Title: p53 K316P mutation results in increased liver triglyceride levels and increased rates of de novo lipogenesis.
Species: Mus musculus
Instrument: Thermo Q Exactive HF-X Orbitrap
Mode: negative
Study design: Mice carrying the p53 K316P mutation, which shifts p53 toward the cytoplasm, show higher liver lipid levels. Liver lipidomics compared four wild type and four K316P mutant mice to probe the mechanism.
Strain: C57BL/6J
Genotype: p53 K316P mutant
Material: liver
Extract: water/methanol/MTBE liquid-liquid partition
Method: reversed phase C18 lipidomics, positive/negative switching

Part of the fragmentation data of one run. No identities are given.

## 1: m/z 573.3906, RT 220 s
mz,intensity
53.024,247
56.936,313
288.292,999
430.034,336

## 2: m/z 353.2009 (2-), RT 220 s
mz,intensity
60.154,31
96.959,310
218.948,96
266.988,56
312.991,35
318.842,32
332.982,29
353.201,999

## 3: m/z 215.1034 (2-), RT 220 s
mz,intensity
60.626,164
60.668,134
65.769,120
91.243,126
93.095,117
122.893,999
125.872,446
128.995,182
157.863,189
166.992,426
179.098,125
186.897,818
186.998,149
194.987,890
195.006,184
218.939,178
222.957,118
235.654,133

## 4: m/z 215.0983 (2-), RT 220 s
mz,intensity
53.642,162
64.790,141
75.825,137
88.541,139
96.747,128
122.893,999
125.872,451
128.995,347
157.861,166
166.992,561
168.886,190
185.051,151
186.896,831
194.987,855
195.006,323
218.930,259
218.950,185

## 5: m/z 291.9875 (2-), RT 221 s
mz,intensity
217.168,65
228.025,999
291.988,991

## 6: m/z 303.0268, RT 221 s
mz,intensity
144.871,110
216.990,255
217.145,254
241.143,118
257.022,999
262.993,100
282.982,343
300.807,107

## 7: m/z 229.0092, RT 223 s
mz,intensity
229.009,999

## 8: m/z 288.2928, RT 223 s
mz,intensity
59.027,24
60.986,41
68.884,23
97.984,26
240.988,32
267.990,35
268.982,34
288.293,999

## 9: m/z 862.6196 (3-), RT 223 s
mz,intensity
215.053,999
435.021,245

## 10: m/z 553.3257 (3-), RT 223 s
mz,intensity
134.612,71
196.037,127
201.995,81
206.126,79
215.040,689
288.292,999
485.338,337
512.983,85
735.194,90
1019.710,102
1358.762,91

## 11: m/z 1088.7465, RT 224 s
mz,intensity
81.899,287
101.071,390
107.979,265
143.118,683
144.102,370
155.082,517
186.124,461
197.129,999
282.181,374
302.197,339
424.478,292
554.442,286
830.011,310

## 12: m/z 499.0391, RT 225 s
mz,intensity
51.073,103
213.015,169
227.874,96
435.809,106
453.034,999
469.056,130

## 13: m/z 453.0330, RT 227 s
mz,intensity
78.958,89
140.012,65
140.098,76
143.011,329
196.037,90
213.015,514
239.013,71
255.233,945
256.238,188
453.036,999

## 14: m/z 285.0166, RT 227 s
mz,intensity
57.989,64
216.989,164
244.985,236
257.022,999
264.987,329

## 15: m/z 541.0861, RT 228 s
mz,intensity
80.042,93
195.023,107
213.015,692
255.233,375
497.096,999

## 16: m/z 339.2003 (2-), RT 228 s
mz,intensity
51.688,17
59.850,15
60.980,28
77.707,17
89.113,16
89.918,19
93.325,17
183.012,102
184.017,18
216.662,24
228.401,17
278.984,24
290.986,20
298.994,31
318.979,38
339.200,999

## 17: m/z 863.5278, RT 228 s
mz,intensity
60.976,561
60.979,354
102.902,258
213.014,999
257.821,282
329.967,293
435.013,313
685.243,279
703.358,345
741.780,258

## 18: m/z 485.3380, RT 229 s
mz,intensity
196.038,89
288.293,999

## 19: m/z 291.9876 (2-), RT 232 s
mz,intensity
215.326,75
228.025,970
291.987,999

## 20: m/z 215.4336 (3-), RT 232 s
mz,intensity
62.466,145
66.176,163
67.788,172
95.164,185
104.020,176
112.984,161
122.893,708
125.284,172
125.872,999
128.994,179
152.975,144
157.863,414
166.991,350
186.898,867
194.987,876
195.006,307
204.731,161
218.924,365
485.843,160
522.276,175
533.457,163
599.189,186

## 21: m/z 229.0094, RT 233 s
mz,intensity
229.009,999

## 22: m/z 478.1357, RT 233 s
mz,intensity
125.872,288
126.880,146
140.012,41
141.868,62
157.863,97
168.891,52
196.038,128
217.158,142
217.179,83
281.249,999
405.106,660
414.215,47

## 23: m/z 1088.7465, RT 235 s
mz,intensity
109.974,251
143.119,469
155.082,598
186.124,505
197.130,999
256.202,470
302.239,643
508.358,413
884.833,317
893.622,493
931.459,370
1088.752,320

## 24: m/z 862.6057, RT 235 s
mz,intensity
60.980,329
60.985,309
97.938,300
213.014,999
580.293,316
645.498,304
670.144,354

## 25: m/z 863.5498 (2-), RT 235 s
mz,intensity
213.014,514
387.024,530
435.023,999
580.054,589
629.042,551

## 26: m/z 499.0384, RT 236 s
mz,intensity
50.975,123
168.156,137
225.230,118
231.978,144
278.881,140
306.716,123
453.033,999

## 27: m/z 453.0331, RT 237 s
mz,intensity
66.035,56
102.982,51
143.010,240
210.943,57
213.014,452
239.009,71
253.812,62
255.233,112
302.228,81
337.149,62
453.034,999

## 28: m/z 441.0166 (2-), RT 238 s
mz,intensity
51.027,30
71.684,28
96.959,65
127.994,31
167.550,25
218.938,33
218.960,63
400.982,27
420.998,41
422.008,28
441.016,999

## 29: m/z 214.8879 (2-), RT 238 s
mz,intensity
60.896,382
110.862,157
116.995,193
120.892,156
122.893,929
125.872,500
126.176,151
128.995,324
153.128,163
166.993,619
168.886,188
186.896,808
188.686,154
191.215,184
194.987,999
195.006,347
227.050,156
227.726,178

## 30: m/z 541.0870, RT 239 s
mz,intensity
60.892,110
155.091,103
195.024,100
213.014,648
215.077,267
215.102,528
237.919,96
255.234,146
497.097,999
